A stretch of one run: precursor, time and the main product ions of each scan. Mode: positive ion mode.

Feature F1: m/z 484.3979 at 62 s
81.0727: 4; 133.0875: 3; 161.1300: 3; 175.1435: 5; 191.1446: 3; 191.1797: 4; 221.1428: 3; 277.2183: 6; 279.2348: 5; 291.2297: 10; 315.2726: 4; 319.2585: 3; 333.2759: 7; 385.3389: 5; 385.3617: 3; 387.3334: 11; 389.3380: 20; 395.3221: 7; 395.3433: 4; 403.3578: 82; 413.3383: 61; 421.3528: 8; 421.3713: 3; 431.3535: 100; 449.3167: 3; 449.3604: 91; 467.3696: 92

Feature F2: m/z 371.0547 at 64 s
59.0628: 81; 116.9669: 27; 175.0105: 31; 175.0310: 6; 195.0357: 73; 232.9917: 7; 241.1840: 15; 259.0745: 4; 268.2471: 12; 268.2672: 100; 268.2899: 32; 268.9460: 32; 311.1368: 13; 315.1337: 32; 336.2652: 4

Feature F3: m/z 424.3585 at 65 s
59.0620: 4; 89.0597: 10; 133.0911: 20; 149.0223: 53; 213.1735: 6; 230.2510: 13; 239.1496: 73; 239.1761: 7; 295.0277: 11; 321.2375: 12; 322.9880: 23; 325.3026: 4; 347.0215: 16; 351.0920: 94; 371.2950: 23; 389.1885: 9; 389.3071: 62; 407.1575: 22; 407.1836: 26; 407.3233: 13; 424.3564: 100

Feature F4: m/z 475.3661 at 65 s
59.0633: 6; 100.1122: 7; 293.1870: 5; 363.1616: 6; 376.2617: 63; 376.2886: 3; 401.2585: 3; 458.3177: 5; 475.3655: 100

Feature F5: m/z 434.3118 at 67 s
59.0635: 11; 111.0870: 1; 314.9917: 4; 399.3221: 15; 416.8453: 5; 417.2401: 2; 417.3273: 4; 434.3112: 100

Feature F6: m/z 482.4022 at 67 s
89.0641: 7; 133.0862: 42; 171.1131: 8; 184.0738: 51; 207.0244: 12; 219.2120: 6; 223.0684: 10; 279.2330: 32; 281.2191: 18; 283.1772: 92; 297.2267: 15; 331.2655: 12; 337.2323: 16; 345.2883: 16; 393.3198: 8; 401.3387: 4; 401.3585: 13; 411.3255: 32; 419.3444: 43; 423.1447: 9; 429.0762: 9; 429.3307: 78; 429.3516: 37; 447.3428: 85; 465.1544: 18; 465.3610: 100

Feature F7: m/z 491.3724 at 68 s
59.0619: 48; 104.1085: 9; 195.0308: 54; 368.9941: 100; 377.3136: 17; 387.0085: 17; 392.2611: 26; 409.3586: 18; 432.2429: 27; 473.3600: 19

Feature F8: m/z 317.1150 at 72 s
86.0966: 4; 98.9783: 2; 147.1158: 1; 196.9149: 8; 196.9244: 4; 196.9307: 2; 256.9105: 3; 256.9624: 23; 264.2347: 3; 282.2494: 11; 300.2574: 1; 300.2745: 1; 317.1172: 100

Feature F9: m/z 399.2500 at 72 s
55.0576: 2; 57.0377: 1; 57.0738: 2; 59.0622: 6; 83.0843: 2; 85.0303: 8; 85.0373: 2; 86.0297: 2; 101.0927: 2; 143.0080: 3; 199.0750: 23; 238.2230: 2; 256.9618: 9; 256.9781: 4; 299.1586: 36; 317.1106: 7; 317.1253: 6; 338.9681: 27; 340.2481: 6; 356.9742: 1; 381.3297: 4; 399.2480: 100

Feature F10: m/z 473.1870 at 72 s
59.0625: 4; 116.9672: 16; 134.9758: 3; 195.0356: 100; 279.0941: 6; 473.1911: 9

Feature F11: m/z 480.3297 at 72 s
59.0618: 2; 88.0735: 2; 195.0373: 6; 207.0343: 12; 223.0556: 10; 265.2141: 4; 281.0391: 14; 281.0506: 18; 339.2567: 16; 355.0669: 12; 398.2443: 39; 400.3058: 17; 419.9267: 4; 439.3468: 14; 445.3289: 20; 445.3516: 5; 462.3838: 14; 463.3387: 23; 471.8195: 23; 480.3272: 100

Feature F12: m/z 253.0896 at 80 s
59.0628: 36; 88.9378: 3; 116.9681: 59; 134.9785: 5; 195.0363: 100; 253.0889: 8

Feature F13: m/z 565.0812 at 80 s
116.9686: 5; 195.0359: 25; 310.9960: 3; 329.0058: 11; 353.0470: 5; 371.0539: 100; 565.0864: 8

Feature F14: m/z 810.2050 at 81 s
616.1757: 100; 810.1998: 87

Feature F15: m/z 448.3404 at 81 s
59.0626: 3; 85.0316: 2; 116.9657: 6; 195.0332: 9; 195.0509: 2; 196.0355: 11; 213.1619: 2; 253.0929: 3; 254.0972: 8; 271.2031: 2; 279.1201: 4; 297.1321: 3; 319.0534: 4; 335.1747: 3; 375.1100: 11; 375.1355: 4; 390.2502: 5; 413.2868: 5; 431.1768: 50; 431.3058: 2; 431.3293: 2; 448.3439: 100

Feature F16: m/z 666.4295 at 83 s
184.0731: 27; 367.2011: 2; 501.1740: 6; 550.2870: 3; 570.1620: 1; 649.3108: 4; 666.4371: 100

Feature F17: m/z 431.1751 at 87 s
59.0655: 3; 116.9685: 8; 134.9777: 4; 147.1147: 1; 195.0385: 27; 223.0483: 7; 237.0822: 35; 243.0159: 5; 251.2015: 1; 279.1078: 2; 311.2164: 2; 319.0449: 7; 319.0543: 1; 375.1063: 6; 375.1270: 1; 431.1776: 100

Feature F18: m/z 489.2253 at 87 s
59.0620: 100; 105.0733: 4; 195.0285: 42; 237.0793: 40; 295.1403: 15; 383.1526: 33; 392.3380: 76; 431.0929: 18; 431.1691: 18; 472.4025: 37

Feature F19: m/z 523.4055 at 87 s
59.0622: 10; 60.0803: 4; 86.0955: 5; 104.1056: 31; 105.1093: 16; 106.1095: 4; 125.0036: 17; 127.0031: 12; 184.0715: 100; 185.0774: 35; 185.0930: 5; 186.0743: 27; 186.1186: 9; 187.0748: 5; 195.0319: 44; 260.1159: 8; 273.1808: 6; 329.1703: 3; 385.2536: 27; 465.2108: 11; 487.3658: 8; 503.3140: 4; 505.3412: 51; 523.3980: 77

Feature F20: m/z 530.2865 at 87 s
100.1164: 3; 146.9795: 3; 157.0539: 12; 261.2028: 11; 269.2262: 7; 281.2418: 9; 325.2688: 6; 330.2773: 9; 336.1395: 3; 336.2274: 6; 389.2664: 80; 389.3025: 4; 471.2440: 17; 495.4005: 14; 513.4072: 12; 530.2903: 100

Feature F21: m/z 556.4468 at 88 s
184.0728: 5; 223.1699: 4; 279.2326: 4; 343.2592: 6; 345.2734: 4; 379.2851: 8; 391.3590: 9; 405.3744: 6; 457.4076: 3; 467.3680: 4; 485.3948: 4; 498.3482: 16; 503.4113: 25; 521.4196: 100; 539.4288: 38; 556.4454: 33

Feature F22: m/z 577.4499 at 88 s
59.0633: 12; 104.1048: 5; 133.0851: 4; 195.0438: 23; 217.0247: 10; 323.1906: 7; 335.2319: 5; 337.2661: 6; 349.1666: 10; 383.1492: 11; 455.1941: 12; 456.1845: 31; 456.2056: 14; 460.1971: 9; 460.2668: 11; 478.2822: 18; 480.1873: 7; 480.3947: 9; 480.4129: 22; 490.2458: 8; 497.4254: 44; 516.2366: 9; 517.2099: 10; 517.2440: 37; 517.3266: 7; 517.3443: 16; 517.3575: 26; 518.3359: 22; 519.3288: 8; 519.3533: 11; 535.3654: 6; 535.3862: 4; 559.3751: 7; 559.4837: 10; 560.3849: 6; 577.4578: 100

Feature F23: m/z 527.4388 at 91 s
59.0624: 25; 89.0608: 1; 104.1076: 1; 133.0844: 1; 134.0901: 1; 184.0733: 1; 195.0331: 2; 217.0192: 2; 219.1730: 1; 238.9981: 6; 299.0030: 1; 327.1931: 2; 327.2092: 1; 328.2054: 5; 386.2691: 1; 386.2872: 2; 407.2174: 1; 467.1892: 4; 467.1981: 2; 467.2288: 2; 469.1176: 1; 469.3333: 2; 491.3209: 1; 492.3770: 1; 509.3838: 1; 510.3717: 1; 510.4077: 2; 527.4422: 100

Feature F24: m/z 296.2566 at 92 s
88.0769: 5; 95.0849: 2; 109.1004: 3; 116.9684: 27; 117.0692: 3; 117.9741: 7; 134.9791: 4; 149.0219: 65; 161.1121: 3; 166.0004: 3; 166.0093: 18; 184.0162: 7; 184.0266: 5; 195.0372: 25; 195.0636: 3; 196.0419: 18; 197.0383: 2; 205.0830: 7; 237.0907: 2; 238.0819: 14; 240.0800: 9; 279.1582: 6; 279.1685: 4; 279.1989: 4; 279.2357: 18; 296.2593: 100

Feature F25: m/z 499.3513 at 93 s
59.0629: 2; 86.0999: 2; 104.1085: 1; 105.1133: 1; 125.0009: 1; 127.0014: 1; 184.0743: 19; 185.0771: 11; 186.0781: 15; 187.0812: 4; 195.0378: 3; 217.0182: 1; 327.2783: 1; 345.9398: 2; 373.9738: 1; 457.1352: 1; 463.3147: 1; 464.3785: 1; 479.3311: 1; 481.3055: 1; 481.3362: 4; 481.3539: 1; 482.3515: 1; 497.7431: 2; 499.3497: 100

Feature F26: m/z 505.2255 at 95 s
59.0641: 36; 105.0691: 10; 110.1090: 4; 135.1083: 12; 195.0284: 19; 195.0391: 5; 291.2536: 6; 363.2923: 73; 364.2875: 98; 364.3018: 100; 487.3009: 37; 488.3419: 32; 505.2218: 91

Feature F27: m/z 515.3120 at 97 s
86.0983: 2; 104.1084: 10; 162.9477: 3; 192.9536: 2; 240.1000: 2; 286.9417: 1; 295.1917: 3; 313.2717: 4; 326.2685: 1; 328.9520: 1; 415.1736: 2; 419.1877: 1; 419.1998: 2; 419.2617: 2; 431.1815: 2; 431.1948: 2; 449.1970: 1; 455.0067: 1; 475.2111: 1; 478.2495: 2; 478.2710: 1; 478.2966: 1; 478.3308: 18; 485.7893: 5; 496.3502: 2; 515.3158: 100

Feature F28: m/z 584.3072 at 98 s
104.1076: 5; 116.9655: 1; 184.0719: 2; 184.0837: 1; 195.0373: 6; 196.0419: 4; 298.1246: 1; 371.0449: 2; 371.0576: 1; 371.2249: 3; 372.0599: 7; 389.0679: 2; 390.0683: 3; 421.2286: 5; 459.2613: 1; 479.3519: 1; 479.3656: 1; 496.3457: 5; 497.3434: 22; 518.3222: 1; 521.4387: 1; 525.2405: 21; 531.4471: 1; 549.4475: 3; 549.4683: 3; 567.3988: 1; 567.4707: 2; 582.4608: 1; 584.3115: 100

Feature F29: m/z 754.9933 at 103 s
104.1096: 7; 184.0698: 9; 427.0075: 5; 427.0285: 7; 459.2313: 9; 459.2510: 26; 478.3195: 11; 478.3511: 10; 496.3392: 87; 518.3227: 100; 519.3289: 5; 561.4089: 9; 754.9838: 15

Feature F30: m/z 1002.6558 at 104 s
104.1063: 1; 184.0775: 3; 459.2391: 2; 459.2588: 3; 478.3256: 1; 496.3362: 20; 518.2795: 4; 518.3209: 29; 519.3088: 2; 523.3344: 1; 534.2859: 14; 534.3069: 11; 544.3364: 1; 614.4752: 6; 616.1611: 15; 808.1909: 2; 940.4593: 2; 991.6499: 7; 991.6780: 9; 991.6993: 3; 992.7028: 4; 1002.6542: 100

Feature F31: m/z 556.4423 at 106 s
133.0857: 4; 184.0727: 9; 185.0745: 4; 259.1918: 3; 279.2335: 3; 371.2279: 5; 391.3572: 6; 415.2796: 5; 480.3348: 5; 485.3984: 4; 497.3445: 17; 498.3470: 100; 503.4103: 15; 521.4194: 46; 539.4204: 42; 556.4410: 99

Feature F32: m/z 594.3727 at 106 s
104.1068: 10; 146.9803: 1; 162.9478: 5; 184.0733: 30; 195.0333: 2; 279.2313: 1; 280.2383: 2; 281.2415: 1; 295.1927: 1; 375.1719: 1; 389.3075: 1; 400.3468: 3; 415.1900: 1; 419.1899: 8; 431.1893: 5; 475.2143: 4; 478.2595: 15; 496.2621: 1; 496.3429: 1; 518.3230: 1; 534.1675: 1; 534.2868: 16; 535.2805: 11; 536.3353: 1; 559.4451: 3; 559.4664: 1; 559.4835: 2; 566.3215: 1; 576.4749: 1; 577.1419: 1; 577.4683: 2; 592.4442: 1; 594.3694: 100

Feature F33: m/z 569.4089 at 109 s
184.0734: 45; 185.0760: 10; 217.0187: 3; 448.9988: 6; 465.1895: 4; 493.3326: 3; 493.3577: 5; 509.1891: 7; 509.2760: 6; 510.2651: 14; 510.3555: 9; 511.3612: 100; 539.3149: 4; 569.4130: 47

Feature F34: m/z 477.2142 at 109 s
117.0120: 7; 147.0237: 5; 165.0299: 18; 183.0429: 27; 229.0011: 62; 379.1011: 18; 417.1690: 3; 435.1729: 100; 459.3121: 3; 477.2151: 49

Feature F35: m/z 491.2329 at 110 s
165.0347: 33; 183.0401: 40; 195.0394: 22; 229.0002: 59; 323.1084: 10; 435.1713: 100; 435.1999: 5; 435.2317: 12

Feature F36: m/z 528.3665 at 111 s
59.0630: 1; 104.1090: 3; 131.0094: 2; 161.0205: 1; 161.0261: 2; 177.1308: 1; 279.2290: 1; 329.1974: 2; 339.2858: 7; 387.2900: 2; 387.3031: 2; 405.9557: 6; 425.2650: 4; 431.1971: 1; 469.2873: 34; 475.4197: 2; 487.3035: 2; 493.3882: 2; 511.4011: 6; 528.3615: 100

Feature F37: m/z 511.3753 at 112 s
124.9996: 6; 184.0734: 100; 185.0768: 28; 493.3505: 10

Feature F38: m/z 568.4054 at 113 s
184.0736: 40; 492.3431: 5; 509.2734: 5; 510.3557: 100; 568.4092: 14

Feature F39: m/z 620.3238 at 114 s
100.1146: 2; 104.1070: 4; 184.0727: 19; 213.0483: 1; 236.9867: 1; 259.0157: 3; 319.2035: 2; 320.1897: 2; 321.2065: 2; 378.2385: 2; 426.3568: 5; 445.1944: 2; 445.2105: 2; 457.1973: 4; 459.2176: 1; 465.1805: 9; 477.1889: 1; 485.2658: 1; 501.2277: 3; 504.2802: 7; 508.7747: 1; 521.2203: 1; 521.2585: 1; 523.4121: 1; 544.3248: 1; 544.3663: 1; 560.1940: 5; 560.3000: 12; 560.3314: 2; 561.2313: 1; 561.2960: 1; 567.2920: 1; 603.4327: 1; 603.4882: 1; 618.3289: 1; 620.3259: 100

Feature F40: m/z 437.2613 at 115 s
59.0628: 27; 195.0367: 7; 256.9644: 20; 319.1972: 100; 337.2068: 6; 377.1500: 10; 377.1644: 9; 377.2441: 19; 377.2615: 13; 437.2633: 35

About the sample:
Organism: Homo sapiens
Method: QTOF positive mode
Time: about 3 weeks, before tenth ECT
Treatment: electroconvulsive therapy
Clinical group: treatment-resistant depression
Material: blood plasma
Data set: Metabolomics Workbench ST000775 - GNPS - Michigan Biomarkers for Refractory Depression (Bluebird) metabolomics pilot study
